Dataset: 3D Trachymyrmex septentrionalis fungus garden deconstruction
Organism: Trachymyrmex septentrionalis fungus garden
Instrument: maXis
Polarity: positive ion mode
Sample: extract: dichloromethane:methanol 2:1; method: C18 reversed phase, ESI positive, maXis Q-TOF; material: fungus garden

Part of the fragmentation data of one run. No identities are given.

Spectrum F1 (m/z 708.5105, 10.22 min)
| m/z | rel. int. |
|---|---|
| 665.459 | 49 |
| 664.456 | 202 |
| 663.452 | 463 |
| 610.403 | 11 |
| 609.395 | 67 |
| 608.394 | 312 |
| 607.390 | 817 |
| 553.334 | 72 |
| 552.331 | 346 |
| 551.327 | 999 |
| 497.270 | 43 |
| 496.269 | 304 |
| 495.265 | 999 |
| 440.204 | 44 |
| 439.202 | 184 |
| 383.139 | 22 |
| 363.174 | 12 |

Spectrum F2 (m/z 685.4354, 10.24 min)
| m/z | rel. int. |
|---|---|
| 685.436 | 999 |

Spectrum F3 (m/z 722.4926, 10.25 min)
| m/z | rel. int. |
|---|---|
| 686.442 | 58 |
| 686.333 | 11 |
| 685.434 | 999 |
| 685.283 | 14 |
| 685.159 | 11 |
| 665.464 | 32 |
| 664.450 | 80 |
| 663.454 | 201 |
| 627.874 | 12 |
| 609.399 | 28 |
| 608.388 | 130 |
| 607.390 | 330 |
| 553.333 | 58 |
| 552.338 | 125 |
| 552.248 | 13 |
| 551.325 | 474 |
| 551.241 | 16 |
| 496.268 | 185 |
| 495.265 | 486 |
| 495.171 | 22 |
| 441.236 | 16 |
| 440.207 | 58 |
| 439.203 | 89 |
| 439.154 | 26 |
| 384.132 | 14 |
| 383.145 | 22 |
| 307.105 | 12 |
| 147.121 | 11 |

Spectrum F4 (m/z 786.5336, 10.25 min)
| m/z | rel. int. |
|---|---|
| 664.456 | 72 |
| 663.443 | 93 |
| 663.362 | 26 |
| 609.422 | 59 |
| 608.387 | 72 |
| 607.388 | 286 |
| 607.333 | 31 |
| 607.274 | 29 |
| 552.321 | 123 |
| 551.329 | 195 |
| 497.272 | 24 |
| 496.274 | 100 |
| 495.267 | 257 |
| 439.210 | 46 |
| 179.072 | 25 |
| 128.151 | 28 |
| 125.084 | 141 |
| 124.089 | 999 |
| 123.091 | 98 |
| 122.093 | 40 |
| 107.061 | 31 |

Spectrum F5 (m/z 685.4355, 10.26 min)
| m/z | rel. int. |
|---|---|
| 685.435 | 999 |

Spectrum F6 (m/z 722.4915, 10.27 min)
| m/z | rel. int. |
|---|---|
| 686.445 | 68 |
| 685.435 | 999 |
| 665.460 | 19 |
| 664.459 | 85 |
| 663.451 | 184 |
| 609.408 | 19 |
| 608.395 | 144 |
| 607.390 | 336 |
| 553.335 | 34 |
| 552.331 | 158 |
| 551.328 | 469 |
| 497.273 | 25 |
| 496.270 | 147 |
| 495.264 | 442 |
| 440.207 | 26 |
| 439.199 | 85 |
| 383.141 | 20 |

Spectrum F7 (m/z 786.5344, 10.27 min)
| m/z | rel. int. |
|---|---|
| 665.461 | 34 |
| 664.460 | 47 |
| 663.456 | 109 |
| 663.358 | 21 |
| 609.390 | 31 |
| 608.393 | 95 |
| 608.326 | 17 |
| 607.387 | 184 |
| 607.310 | 22 |
| 554.361 | 14 |
| 553.336 | 24 |
| 552.327 | 70 |
| 551.331 | 248 |
| 551.261 | 16 |
| 497.159 | 13 |
| 496.270 | 76 |
| 495.265 | 269 |
| 457.100 | 11 |
| 440.205 | 15 |
| 439.203 | 36 |
| 383.138 | 19 |
| 127.083 | 17 |
| 126.090 | 22 |
| 125.113 | 15 |
| 125.085 | 130 |
| 124.088 | 999 |
| 123.093 | 105 |
| 122.096 | 20 |
| 107.065 | 11 |

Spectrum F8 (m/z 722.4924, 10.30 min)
| m/z | rel. int. |
|---|---|
| 686.437 | 40 |
| 685.435 | 999 |
| 665.461 | 19 |
| 664.455 | 43 |
| 663.455 | 124 |
| 609.400 | 22 |
| 608.395 | 101 |
| 607.391 | 267 |
| 553.337 | 30 |
| 552.333 | 109 |
| 551.327 | 350 |
| 497.270 | 20 |
| 496.268 | 100 |
| 495.264 | 324 |
| 440.207 | 19 |
| 439.204 | 68 |

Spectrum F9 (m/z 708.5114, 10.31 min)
| m/z | rel. int. |
|---|---|
| 708.513 | 14 |
| 665.461 | 70 |
| 664.457 | 264 |
| 663.453 | 587 |
| 609.398 | 87 |
| 608.395 | 352 |
| 607.391 | 860 |
| 553.333 | 80 |
| 552.331 | 360 |
| 551.328 | 999 |
| 497.270 | 53 |
| 496.269 | 260 |
| 495.265 | 946 |
| 440.206 | 48 |
| 439.203 | 188 |
| 383.140 | 25 |
| 363.169 | 11 |

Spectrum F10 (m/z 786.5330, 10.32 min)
| m/z | rel. int. |
|---|---|
| 784.472 | 19 |
| 720.658 | 20 |
| 664.456 | 39 |
| 663.458 | 83 |
| 609.390 | 11 |
| 608.393 | 29 |
| 607.393 | 102 |
| 553.336 | 31 |
| 552.328 | 31 |
| 551.328 | 151 |
| 496.265 | 71 |
| 495.265 | 106 |
| 439.216 | 12 |
| 184.078 | 15 |
| 125.085 | 128 |
| 124.088 | 999 |
| 123.093 | 110 |
| 122.095 | 12 |

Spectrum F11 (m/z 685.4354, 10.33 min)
| m/z | rel. int. |
|---|---|
| 685.435 | 999 |

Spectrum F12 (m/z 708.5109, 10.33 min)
| m/z | rel. int. |
|---|---|
| 665.459 | 42 |
| 664.455 | 190 |
| 663.454 | 409 |
| 609.397 | 84 |
| 608.394 | 307 |
| 607.390 | 782 |
| 553.334 | 61 |
| 552.331 | 356 |
| 551.327 | 999 |
| 497.273 | 42 |
| 496.268 | 295 |
| 495.265 | 952 |
| 440.205 | 35 |
| 439.202 | 188 |
| 383.141 | 26 |

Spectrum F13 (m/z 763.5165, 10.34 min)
| m/z | rel. int. |
|---|---|
| 721.463 | 21 |
| 720.468 | 34 |
| 720.430 | 25 |
| 719.452 | 81 |
| 622.481 | 89 |
| 621.486 | 182 |
| 621.426 | 47 |
| 607.402 | 42 |
| 601.575 | 24 |
| 600.503 | 85 |
| 599.497 | 47 |
| 559.519 | 23 |
| 552.342 | 32 |
| 551.346 | 25 |
| 457.232 | 24 |
| 440.216 | 33 |
| 439.229 | 41 |
| 317.130 | 23 |
| 263.239 | 24 |
| 263.217 | 22 |
| 215.069 | 24 |
| 193.153 | 22 |
| 164.010 | 415 |
| 163.981 | 29 |
| 149.136 | 21 |
| 145.998 | 25 |
| 135.116 | 23 |
| 124.943 | 22 |
| 120.966 | 271 |
| 103.077 | 39 |
| 102.130 | 666 |
| 102.075 | 58 |
| 102.045 | 22 |
| 101.073 | 999 |
| 100.114 | 22 |
| 97.078 | 56 |

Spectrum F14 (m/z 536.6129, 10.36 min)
| m/z | rel. int. |
|---|---|
| 536.609 | 999 |
| 534.595 | 12 |
| 534.326 | 9 |
| 531.825 | 7 |
| 492.423 | 11 |
| 491.426 | 7 |
| 489.431 | 10 |
| 406.403 | 7 |
| 380.389 | 6 |
| 363.784 | 11 |
| 301.330 | 12 |
| 300.324 | 98 |
| 299.306 | 69 |
| 285.330 | 26 |
| 284.329 | 35 |
| 284.280 | 9 |
| 283.281 | 56 |
| 283.227 | 6 |
| 282.280 | 264 |
| 282.242 | 9 |
| 281.296 | 52 |
| 257.094 | 8 |
| 256.303 | 8 |
| 250.225 | 9 |
| 226.247 | 6 |
| 205.120 | 9 |
| 162.009 | 7 |
| 121.109 | 8 |

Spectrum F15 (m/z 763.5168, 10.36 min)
| m/z | rel. int. |
|---|---|
| 763.514 | 37 |
| 720.466 | 46 |
| 719.472 | 61 |
| 648.604 | 30 |
| 623.488 | 32 |
| 622.479 | 100 |
| 621.483 | 238 |
| 602.489 | 32 |
| 601.509 | 55 |
| 600.503 | 50 |
| 599.589 | 32 |
| 599.512 | 129 |
| 482.318 | 50 |
| 439.227 | 83 |
| 353.243 | 34 |
| 332.199 | 30 |
| 297.161 | 37 |
| 293.932 | 31 |
| 291.198 | 40 |
| 245.229 | 44 |
| 219.172 | 40 |
| 164.010 | 402 |
| 163.149 | 39 |
| 153.126 | 35 |
| 146.003 | 44 |
| 135.123 | 74 |
| 120.968 | 194 |
| 104.072 | 34 |
| 103.134 | 48 |
| 102.130 | 493 |
| 101.072 | 999 |
| 100.102 | 34 |
| 98.074 | 102 |
| 95.087 | 78 |

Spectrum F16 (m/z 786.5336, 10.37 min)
| m/z | rel. int. |
|---|---|
| 784.492 | 107 |
| 722.885 | 30 |
| 722.632 | 45 |
| 721.650 | 141 |
| 720.650 | 413 |
| 666.313 | 34 |
| 664.453 | 69 |
| 663.458 | 75 |
| 609.383 | 34 |
| 608.391 | 106 |
| 607.391 | 137 |
| 552.340 | 28 |
| 551.333 | 196 |
| 505.244 | 31 |
| 504.251 | 93 |
| 496.266 | 58 |
| 495.265 | 158 |
| 440.250 | 25 |
| 439.220 | 59 |
| 230.106 | 36 |
| 207.996 | 35 |
| 167.974 | 27 |
| 165.088 | 34 |
| 126.089 | 34 |
| 125.081 | 196 |
| 124.089 | 999 |
| 123.096 | 44 |
| 107.060 | 30 |

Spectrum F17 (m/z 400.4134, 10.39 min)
| m/z | rel. int. |
|---|---|
| 345.350 | 114 |
| 344.351 | 284 |
| 331.203 | 51 |
| 311.302 | 49 |
| 302.326 | 55 |
| 301.277 | 41 |
| 300.323 | 129 |
| 284.332 | 237 |
| 283.321 | 203 |
| 283.259 | 55 |
| 282.313 | 999 |
| 268.294 | 43 |
| 247.216 | 43 |
| 240.269 | 100 |
| 212.940 | 58 |
| 204.978 | 40 |
| 142.166 | 46 |
| 100.118 | 49 |

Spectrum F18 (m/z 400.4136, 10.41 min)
| m/z | rel. int. |
|---|---|
| 398.442 | 47 |
| 355.222 | 47 |
| 345.366 | 167 |
| 344.348 | 577 |
| 328.340 | 52 |
| 326.333 | 51 |
| 314.339 | 41 |
| 300.336 | 93 |
| 285.338 | 86 |
| 284.328 | 252 |
| 283.322 | 105 |
| 282.315 | 999 |
| 217.956 | 48 |
| 215.959 | 42 |
| 191.119 | 73 |
| 171.186 | 44 |
| 136.054 | 43 |
| 113.099 | 62 |

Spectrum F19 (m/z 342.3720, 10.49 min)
| m/z | rel. int. |
|---|---|
| 342.368 | 145 |
| 340.393 | 280 |
| 311.352 | 67 |
| 310.348 | 233 |
| 300.331 | 24 |
| 298.348 | 40 |
| 286.300 | 19 |
| 284.319 | 43 |
| 283.316 | 24 |
| 282.313 | 196 |
| 273.295 | 101 |
| 272.293 | 565 |
| 259.053 | 21 |
| 256.298 | 57 |
| 255.287 | 268 |
| 254.283 | 999 |
| 241.276 | 40 |
| 240.269 | 120 |
| 230.138 | 18 |
| 227.265 | 27 |
| 226.249 | 31 |
| 226.195 | 16 |
| 212.234 | 76 |
| 207.093 | 16 |
| 204.057 | 15 |
| 198.228 | 42 |
| 184.209 | 109 |
| 170.191 | 27 |
| 142.161 | 33 |
| 128.148 | 43 |
| 114.116 | 32 |
| 111.123 | 18 |
| 101.119 | 36 |
| 99.046 | 21 |

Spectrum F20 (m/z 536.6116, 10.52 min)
| m/z | rel. int. |
|---|---|
| 536.610 | 999 |
| 534.458 | 5 |
| 493.408 | 8 |
| 491.424 | 7 |
| 408.790 | 6 |
| 352.813 | 5 |
| 338.374 | 12 |
| 309.100 | 5 |
| 301.329 | 8 |
| 300.326 | 95 |
| 299.303 | 47 |
| 285.335 | 14 |
| 284.333 | 31 |
| 284.290 | 13 |
| 283.284 | 67 |
| 282.279 | 237 |
| 281.297 | 29 |
| 251.122 | 6 |
| 243.199 | 5 |
| 240.245 | 5 |
| 151.152 | 6 |
| 123.115 | 10 |
| 119.089 | 9 |

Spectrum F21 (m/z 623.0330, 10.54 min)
| m/z | rel. int. |
|---|---|
| 623.033 | 999 |
| 620.701 | 546 |
| 558.018 | 288 |
| 541.020 | 65 |
| 540.988 | 81 |
| 540.007 | 997 |
| 493.998 | 64 |
| 477.991 | 397 |
| 476.990 | 96 |
| 475.979 | 76 |
| 457.978 | 76 |
| 455.985 | 285 |
| 415.969 | 338 |
| 413.979 | 57 |
| 395.982 | 110 |
| 393.970 | 372 |
| 375.957 | 64 |
| 373.959 | 61 |
| 354.939 | 59 |
| 351.964 | 101 |
| 349.963 | 69 |
| 333.948 | 101 |
| 331.950 | 202 |
| 311.946 | 84 |
| 309.951 | 115 |
| 301.330 | 102 |
| 300.323 | 302 |
| 291.953 | 57 |
| 289.940 | 67 |
| 284.991 | 96 |
| 282.308 | 58 |
| 282.280 | 96 |
| 267.939 | 56 |
| 248.982 | 69 |
| 227.989 | 82 |
| 212.915 | 67 |

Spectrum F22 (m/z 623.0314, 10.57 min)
| m/z | rel. int. |
|---|---|
| 623.029 | 773 |
| 620.706 | 842 |
| 619.696 | 77 |
| 604.637 | 119 |
| 579.472 | 57 |
| 559.998 | 57 |
| 558.017 | 393 |
| 541.000 | 130 |
| 540.003 | 999 |
| 538.007 | 63 |
| 520.010 | 90 |
| 477.996 | 406 |
| 475.992 | 263 |
| 475.933 | 57 |
| 457.981 | 86 |
| 456.980 | 69 |
| 455.990 | 287 |
| 415.972 | 105 |
| 414.961 | 74 |
| 413.982 | 162 |
| 393.976 | 232 |
| 373.962 | 57 |
| 351.960 | 159 |
| 332.943 | 107 |
| 331.955 | 180 |
| 311.951 | 94 |
| 301.329 | 99 |
| 300.331 | 502 |
| 291.942 | 107 |
| 290.927 | 106 |
| 289.945 | 121 |
| 288.912 | 71 |
| 287.948 | 59 |
| 285.329 | 65 |
| 204.965 | 57 |
| 125.995 | 72 |

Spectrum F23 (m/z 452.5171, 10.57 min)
| m/z | rel. int. |
|---|---|
| 452.516 | 999 |
| 450.415 | 24 |
| 450.209 | 29 |
| 435.468 | 39 |
| 434.461 | 53 |
| 395.364 | 31 |
| 366.367 | 40 |
| 340.353 | 41 |
| 336.364 | 24 |
| 312.320 | 36 |
| 296.299 | 44 |
| 284.330 | 33 |
| 284.294 | 59 |
| 283.108 | 24 |
| 282.314 | 23 |
| 228.263 | 38 |
| 228.234 | 36 |
| 223.101 | 27 |
| 221.869 | 23 |
| 221.081 | 25 |
| 211.235 | 25 |
| 200.202 | 72 |
| 195.100 | 24 |
| 189.123 | 32 |
| 179.073 | 27 |
| 171.123 | 31 |
| 119.091 | 27 |
| 113.113 | 32 |
| 111.081 | 25 |

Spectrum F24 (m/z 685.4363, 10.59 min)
| m/z | rel. int. |
|---|---|
| 685.437 | 999 |
| 639.487 | 25 |
| 623.511 | 30 |
| 617.497 | 121 |
| 616.508 | 297 |
| 615.673 | 23 |
| 615.494 | 591 |
| 615.425 | 41 |
| 505.325 | 25 |
| 497.275 | 30 |
| 419.313 | 29 |
| 380.267 | 27 |
| 337.259 | 23 |
| 314.271 | 25 |
| 313.274 | 26 |
| 281.098 | 27 |
| 261.107 | 31 |
| 107.089 | 26 |

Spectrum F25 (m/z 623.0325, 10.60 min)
| m/z | rel. int. |
|---|---|
| 623.036 | 958 |
| 620.701 | 727 |
| 620.617 | 77 |
| 558.010 | 374 |
| 541.015 | 78 |
| 540.004 | 999 |
| 539.953 | 136 |
| 493.992 | 81 |
| 477.988 | 402 |
| 475.983 | 186 |
| 457.961 | 90 |
| 455.988 | 271 |
| 415.971 | 114 |
| 413.972 | 156 |
| 411.974 | 66 |
| 393.966 | 148 |
| 372.945 | 70 |
| 353.949 | 132 |
| 351.957 | 190 |
| 350.951 | 65 |
| 340.399 | 92 |
| 334.953 | 68 |
| 334.928 | 64 |
| 331.954 | 102 |
| 329.964 | 90 |
| 301.330 | 228 |
| 300.323 | 365 |
| 290.923 | 95 |
| 289.938 | 155 |
| 288.924 | 107 |
| 287.947 | 66 |
| 282.313 | 77 |
| 267.932 | 88 |
| 250.984 | 63 |
| 139.080 | 84 |
| 101.075 | 136 |

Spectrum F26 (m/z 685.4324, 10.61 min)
| m/z | rel. int. |
|---|---|
| 685.435 | 999 |
| 616.495 | 73 |
| 615.505 | 199 |
| 374.955 | 40 |
| 359.298 | 48 |
| 359.246 | 39 |
| 355.072 | 50 |
| 313.216 | 50 |
| 251.169 | 44 |
| 206.186 | 47 |
| 204.103 | 47 |
| 191.184 | 49 |
| 123.046 | 45 |
| 101.074 | 49 |

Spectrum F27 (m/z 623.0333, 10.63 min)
| m/z | rel. int. |
|---|---|
| 623.034 | 740 |
| 621.384 | 72 |
| 620.716 | 295 |
| 620.644 | 111 |
| 558.014 | 353 |
| 541.007 | 99 |
| 540.006 | 999 |
| 478.983 | 55 |
| 477.984 | 462 |
| 475.998 | 170 |
| 474.003 | 61 |
| 457.990 | 138 |
| 455.988 | 223 |
| 415.966 | 148 |
| 413.973 | 167 |
| 395.963 | 62 |
| 393.968 | 311 |
| 354.925 | 61 |
| 351.962 | 76 |
| 349.966 | 99 |
| 333.954 | 63 |
| 331.953 | 162 |
| 311.950 | 54 |
| 308.938 | 67 |
| 300.328 | 255 |
| 292.947 | 63 |
| 290.927 | 100 |
| 289.956 | 87 |
| 288.936 | 64 |
| 287.940 | 78 |
| 267.944 | 54 |
| 248.912 | 124 |
| 247.933 | 71 |
| 245.940 | 89 |
| 204.973 | 108 |
| 168.007 | 89 |

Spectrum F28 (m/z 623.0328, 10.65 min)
| m/z | rel. int. |
|---|---|
| 623.033 | 756 |
| 620.704 | 286 |
| 558.012 | 316 |
| 553.448 | 61 |
| 541.011 | 72 |
| 540.004 | 999 |
| 477.991 | 207 |
| 475.990 | 213 |
| 457.980 | 102 |
| 455.994 | 193 |
| 415.971 | 109 |
| 413.971 | 161 |
| 395.974 | 68 |
| 393.970 | 238 |
| 352.949 | 57 |
| 351.965 | 146 |
| 333.952 | 48 |
| 332.952 | 71 |
| 331.957 | 150 |
| 329.955 | 64 |
| 311.943 | 49 |
| 300.331 | 157 |
| 292.921 | 47 |
| 291.933 | 98 |
| 290.938 | 65 |
| 289.945 | 167 |
| 287.944 | 96 |
| 274.930 | 54 |
| 270.986 | 63 |
| 269.937 | 56 |
| 266.936 | 47 |
| 262.948 | 54 |
| 248.980 | 104 |
| 243.942 | 56 |
| 189.058 | 52 |
| 102.998 | 53 |

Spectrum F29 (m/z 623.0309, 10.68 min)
| m/z | rel. int. |
|---|---|
| 623.031 | 984 |
| 621.428 | 93 |
| 620.712 | 317 |
| 558.012 | 447 |
| 541.005 | 168 |
| 540.003 | 999 |
| 478.991 | 71 |
| 477.988 | 438 |
| 475.992 | 206 |
| 457.979 | 75 |
| 455.988 | 151 |
| 415.968 | 152 |
| 413.988 | 161 |
| 395.962 | 80 |
| 393.980 | 194 |
| 372.969 | 80 |
| 352.936 | 75 |
| 351.956 | 220 |
| 332.310 | 68 |
| 331.956 | 280 |
| 329.958 | 67 |
| 311.949 | 66 |
| 307.130 | 59 |
| 300.322 | 147 |
| 291.941 | 96 |
| 290.931 | 89 |
| 289.944 | 97 |
| 289.880 | 63 |
| 248.982 | 73 |
| 244.923 | 61 |
| 226.975 | 67 |
| 225.989 | 66 |
| 208.926 | 66 |
| 204.973 | 98 |
| 176.098 | 60 |
| 164.951 | 60 |

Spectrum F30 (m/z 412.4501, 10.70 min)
| m/z | rel. int. |
|---|---|
| 412.448 | 57 |
| 410.432 | 747 |
| 394.439 | 54 |
| 392.429 | 94 |
| 366.400 | 19 |
| 357.390 | 173 |
| 356.388 | 999 |
| 354.371 | 22 |
| 354.156 | 24 |
| 352.395 | 20 |
| 342.366 | 26 |
| 341.397 | 28 |
| 340.399 | 147 |
| 340.361 | 50 |
| 339.383 | 61 |
| 338.382 | 177 |
| 328.356 | 28 |
| 326.375 | 21 |
| 301.329 | 52 |
| 300.328 | 241 |
| 285.330 | 59 |
| 284.330 | 209 |
| 284.289 | 27 |
| 283.319 | 62 |
| 282.319 | 38 |
| 258.282 | 20 |
| 216.240 | 21 |
| 212.244 | 18 |
| 158.194 | 22 |
| 135.123 | 24 |
| 123.117 | 21 |
| 117.109 | 24 |
| 114.969 | 21 |
| 107.088 | 20 |
| 102.095 | 29 |
| 95.087 | 34 |

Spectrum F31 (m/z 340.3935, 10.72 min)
| m/z | rel. int. |
|---|---|
| 340.392 | 999 |
| 338.340 | 45 |
| 310.330 | 53 |
| 272.297 | 149 |
| 256.301 | 51 |
| 256.091 | 48 |

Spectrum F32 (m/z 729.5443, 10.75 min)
| m/z | rel. int. |
|---|---|
| 729.539 | 999 |
| 727.507 | 56 |
| 713.670 | 64 |
| 687.471 | 121 |
| 686.433 | 269 |
| 685.429 | 305 |
| 557.486 | 62 |
| 462.202 | 67 |
| 449.284 | 59 |
| 432.969 | 54 |
| 431.290 | 92 |
| 381.233 | 66 |
| 273.041 | 67 |
| 254.048 | 56 |
| 239.082 | 78 |
| 207.134 | 57 |
| 190.916 | 54 |
| 169.008 | 59 |
| 165.134 | 61 |
| 157.106 | 54 |
| 123.119 | 56 |
| 123.045 | 69 |
| 107.093 | 66 |
| 97.070 | 76 |

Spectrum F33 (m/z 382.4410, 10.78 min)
| m/z | rel. int. |
|---|---|
| 382.436 | 999 |
| 380.427 | 179 |
| 338.387 | 55 |
| 292.293 | 62 |
| 280.197 | 59 |
| 198.195 | 66 |
| 176.990 | 54 |
| 102.091 | 58 |

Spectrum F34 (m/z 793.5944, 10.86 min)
| m/z | rel. int. |
|---|---|
| 793.594 | 999 |
| 751.411 | 60 |
| 621.497 | 57 |
| 599.505 | 88 |
| 571.914 | 54 |
| 515.353 | 76 |
| 514.356 | 89 |
| 513.353 | 506 |
| 493.391 | 54 |
| 491.387 | 104 |
| 475.372 | 67 |
| 288.120 | 73 |
| 263.236 | 77 |
| 259.160 | 51 |
| 235.135 | 71 |
| 198.110 | 71 |
| 195.103 | 123 |
| 181.089 | 62 |
| 133.099 | 54 |
| 109.102 | 59 |

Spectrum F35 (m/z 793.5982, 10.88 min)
| m/z | rel. int. |
|---|---|
| 793.597 | 999 |
| 791.042 | 44 |
| 623.494 | 40 |
| 621.500 | 122 |
| 599.498 | 149 |
| 514.347 | 115 |
| 513.349 | 379 |
| 492.377 | 63 |
| 491.366 | 225 |
| 448.289 | 42 |
| 343.174 | 42 |
| 318.997 | 54 |
| 299.178 | 48 |
| 263.242 | 51 |
| 249.088 | 44 |
| 245.218 | 61 |
| 196.105 | 39 |
| 195.100 | 342 |
| 173.122 | 40 |
| 164.922 | 38 |
| 153.125 | 39 |
| 130.166 | 36 |
| 119.093 | 48 |
| 109.100 | 63 |
| 95.087 | 60 |

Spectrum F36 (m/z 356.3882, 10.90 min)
| m/z | rel. int. |
|---|---|
| 356.387 | 31 |
| 354.409 | 999 |
| 354.297 | 14 |
| 354.136 | 12 |
| 340.390 | 16 |
| 312.357 | 12 |
| 311.352 | 48 |
| 310.345 | 187 |
| 300.327 | 217 |
| 286.316 | 22 |
| 282.312 | 30 |
| 269.301 | 12 |
| 268.298 | 40 |
| 240.265 | 17 |
| 194.942 | 13 |
| 182.184 | 12 |
| 142.164 | 13 |
| 118.131 | 16 |
| 106.093 | 22 |

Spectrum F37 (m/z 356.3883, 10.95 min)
| m/z | rel. int. |
|---|---|
| 356.389 | 23 |
| 354.408 | 483 |
| 311.354 | 18 |
| 310.348 | 65 |
| 302.334 | 14 |
| 301.328 | 225 |
| 300.326 | 999 |
| 283.318 | 22 |
| 282.314 | 125 |
| 268.297 | 25 |
| 254.283 | 14 |

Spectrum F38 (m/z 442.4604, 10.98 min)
| m/z | rel. int. |
|---|---|
| 440.426 | 72 |
| 424.455 | 235 |
| 357.395 | 143 |
| 356.387 | 532 |
| 354.373 | 57 |
| 342.410 | 94 |
| 341.398 | 431 |
| 340.392 | 999 |
| 340.299 | 66 |
| 339.381 | 167 |
| 338.375 | 622 |
| 310.081 | 56 |
| 301.346 | 58 |
| 283.320 | 82 |
| 231.109 | 58 |
| 171.016 | 78 |
| 165.058 | 58 |
| 115.964 | 80 |

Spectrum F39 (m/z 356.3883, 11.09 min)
| m/z | rel. int. |
|---|---|
| 354.406 | 999 |
| 311.349 | 24 |
| 310.349 | 135 |
| 302.330 | 18 |
| 301.372 | 14 |
| 301.328 | 99 |
| 300.324 | 418 |
| 283.322 | 25 |
| 282.314 | 20 |
| 272.290 | 28 |
| 257.108 | 14 |
| 241.269 | 20 |
| 214.130 | 15 |
| 209.073 | 22 |
| 202.221 | 21 |

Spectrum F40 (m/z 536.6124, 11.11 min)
| m/z | rel. int. |
|---|---|
| 536.612 | 999 |
| 534.596 | 10 |
| 533.322 | 7 |
| 511.438 | 9 |
| 413.845 | 8 |
| 360.948 | 7 |
| 352.358 | 8 |
| 350.275 | 8 |
| 339.381 | 7 |
| 338.375 | 7 |
| 331.827 | 7 |
| 312.356 | 7 |
| 302.333 | 7 |
| 301.326 | 12 |
| 300.324 | 222 |
| 299.299 | 8 |
| 297.256 | 8 |
| 285.338 | 18 |
| 284.330 | 50 |
| 282.274 | 66 |
| 281.287 | 16 |
| 256.277 | 11 |
| 207.140 | 8 |
| 169.045 | 10 |
| 140.051 | 7 |
| 107.084 | 7 |
